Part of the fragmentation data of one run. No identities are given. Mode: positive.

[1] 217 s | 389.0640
strong (>30%): 195.0362
medium (5-30%): 116.9683 371.0551 389.0651
weak (<5%): 134.9785 152.9893 329.0083

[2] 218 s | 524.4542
strong (>30%): 104.1063 184.0720 489.4311 506.3683 507.4239
medium (5-30%): 124.9980 382.3127 464.2952 471.4151 506.3429 506.4307 507.4481
weak (<5%): 71.0850 341.3007

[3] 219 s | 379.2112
strong (>30%): 149.0259 217.0193 344.3186
medium (5-30%): 58.0754 59.0686 101.0598 214.9525 249.0748 256.9633 257.0006 268.2707 269.2778 280.0956 343.3087

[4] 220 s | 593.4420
strong (>30%): 593.4442
medium (5-30%): 133.0866 177.1140 195.0322 265.1632 279.2259 341.3304 458.7901 517.3292 535.3423 558.4611 576.3528 576.4702 584.9354

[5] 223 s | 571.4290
strong (>30%): 562.9135 571.4291
medium (5-30%): 133.0925 372.2229 372.2383 518.4746 536.4704 554.3953 554.4997
weak (<5%): 81.0823 371.2284 490.4570 500.4363 518.4440

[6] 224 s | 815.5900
strong (>30%): 457.2838 755.5680 815.5900
medium (5-30%): 323.2257 397.2631 415.2736 663.5238 681.5330
weak (<5%): 341.2370 475.2942 489.3140

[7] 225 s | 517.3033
strong (>30%): 323.2247 457.2804
medium (5-30%): 341.2366 397.2620
weak (<5%): 322.1953 324.2325 379.2477 458.2916 475.2858

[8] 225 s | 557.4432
strong (>30%): 378.2892 557.4428
medium (5-30%): 223.0495 245.1587 323.2240 415.2729
weak (<5%): 112.0275 131.0020 341.2393 341.3052 378.7956 397.2629

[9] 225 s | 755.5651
strong (>30%): 397.2711 663.5266 681.5274 755.5685
medium (5-30%): 323.2273 341.2340 415.2751
weak (<5%): 379.2500 433.2812 489.2995 489.3324 576.3986 576.4246 753.1624

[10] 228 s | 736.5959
strong (>30%): 341.3052 342.3084 343.3115 359.3156 360.3193 361.3221 377.3454 378.2902 557.4440
medium (5-30%): 267.2688 268.2716 376.3428 378.3484 736.5973

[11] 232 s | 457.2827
strong (>30%): 323.2263 457.2832
medium (5-30%): 341.2368 397.2627

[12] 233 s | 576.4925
strong (>30%): 217.0188 559.4733
medium (5-30%): 218.0216 279.2322 382.3051 523.4487 541.4595
weak (<5%): 319.2554 323.2270 403.3569 429.3732 447.3557 457.2898 541.4763

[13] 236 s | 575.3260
strong (>30%): 217.0182 575.3286
medium (5-30%): 381.2972 558.4564
weak (<5%): 323.2196 457.2857 488.3836 495.2360 515.3122 515.3475 539.1922 540.4324 540.4496 557.4558

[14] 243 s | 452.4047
strong (>30%): 417.3726 435.3803
medium (5-30%): 239.1493 305.2527 399.3606
weak (<5%): 59.0630 69.0714 89.0617 95.0862 133.0845 185.1136 195.1316 333.2781 389.3759

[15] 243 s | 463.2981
strong (>30%): 381.2953
medium (5-30%): 104.9939 195.0357 281.0432 329.2455 342.0240 403.2792 404.3632 428.3531 446.1249 446.3652
weak (<5%): 59.0625 400.3483 430.1004

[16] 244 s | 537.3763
strong (>30%): 385.2980 403.3019 537.3785
medium (5-30%): 129.0541 147.0635 195.0314 239.0026 281.0525 282.0457 416.0395 417.1597 495.2212 502.3889 519.3770

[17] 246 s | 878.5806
strong (>30%): 878.5728
medium (5-30%): 415.1764 471.2368 527.2933 581.2303 637.2998 675.3504 693.3617 731.4130 749.4208
weak (<5%): 563.2191 583.3514 619.2952 637.3331

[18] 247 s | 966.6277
strong (>30%): 259.1690 966.6298
medium (5-30%): 595.2933 801.4302 857.5006 875.5205 895.5691
weak (<5%): 635.3864 637.4109 745.3995 904.3855 913.5962 931.5562 931.5858

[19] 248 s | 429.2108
strong (>30%): 429.2148
medium (5-30%): 195.0367 295.1985 317.0846 371.0530 371.0689 383.3339 412.3365
weak (<5%): 59.0618 116.9687

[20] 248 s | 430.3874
strong (>30%): 430.3881
medium (5-30%): 174.1489 297.2774
weak (<5%): 57.0732 95.0878 98.0951 116.1074 156.1379 372.0734 412.3831 413.3281 413.3372

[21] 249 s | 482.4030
strong (>30%): 283.1756 423.3175
medium (5-30%): 89.0611 133.0851 177.1097 283.0444 323.2201 341.3102 447.3618 465.3707 465.3870
weak (<5%): 195.1243 209.0429 374.9592

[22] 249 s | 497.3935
strong (>30%): 59.0636 497.3892
medium (5-30%): 184.0747 185.0756 270.2796 283.1814 284.1829
weak (<5%): 104.1085 261.1329 381.2919

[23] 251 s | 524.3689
strong (>30%): 524.3665
medium (5-30%): 104.1078 184.0762 489.4352 506.3515
weak (<5%): 86.0985 341.2967 381.2831 431.0894 471.4075 483.2741

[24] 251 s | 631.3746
strong (>30%): 631.3768
medium (5-30%): 59.0640 195.0367 253.0914 358.0741 374.1176 437.3339 519.9939
weak (<5%): 223.0622 268.9814 371.1079 372.1083 430.0849 571.3939

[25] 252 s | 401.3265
strong (>30%): 341.2983 360.3222 383.3146 383.3348
medium (5-30%): 59.0629 81.0700 173.0988 207.1512 240.2350 296.9484
weak (<5%): 149.0225

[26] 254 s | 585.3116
strong (>30%): 195.0358
medium (5-30%): 116.9676 429.3664 585.3123
weak (<5%): 133.0874 147.1222 152.9861 196.0353 352.2255 372.2377 389.2390 423.3026 479.2493 479.2941

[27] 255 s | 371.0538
strong (>30%): 116.9671 195.0372 371.0585
medium (5-30%): 59.0636 129.0547 148.8840 184.8514 237.0825 250.8812 259.1841 293.0014 311.0044 329.0121 353.0551

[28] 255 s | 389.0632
strong (>30%): 116.9674 195.0357
medium (5-30%): 134.9785 371.0537 389.0657
weak (<5%): 152.9909 159.0126 329.0020

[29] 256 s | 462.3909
strong (>30%): 444.3757 445.1130 462.3945
medium (5-30%): 135.0807 165.0879 203.1024 335.3285 341.0070 341.0160 427.3604 429.0831 433.3752 445.3681 445.3824

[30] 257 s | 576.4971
strong (>30%): 279.2321 559.4719 576.4952
medium (5-30%): 523.4542 541.4661
weak (<5%): 109.1027 137.1340 159.1167 209.1578 223.1650 333.2776 375.3215 375.3327 461.3648

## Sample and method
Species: Homo sapiens
Study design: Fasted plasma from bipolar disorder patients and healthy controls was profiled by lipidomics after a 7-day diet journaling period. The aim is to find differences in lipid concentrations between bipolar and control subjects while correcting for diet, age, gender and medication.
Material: fasted plasma
Clinical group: bipolar disorder (type I)
Method: positive mode QTOF
Study: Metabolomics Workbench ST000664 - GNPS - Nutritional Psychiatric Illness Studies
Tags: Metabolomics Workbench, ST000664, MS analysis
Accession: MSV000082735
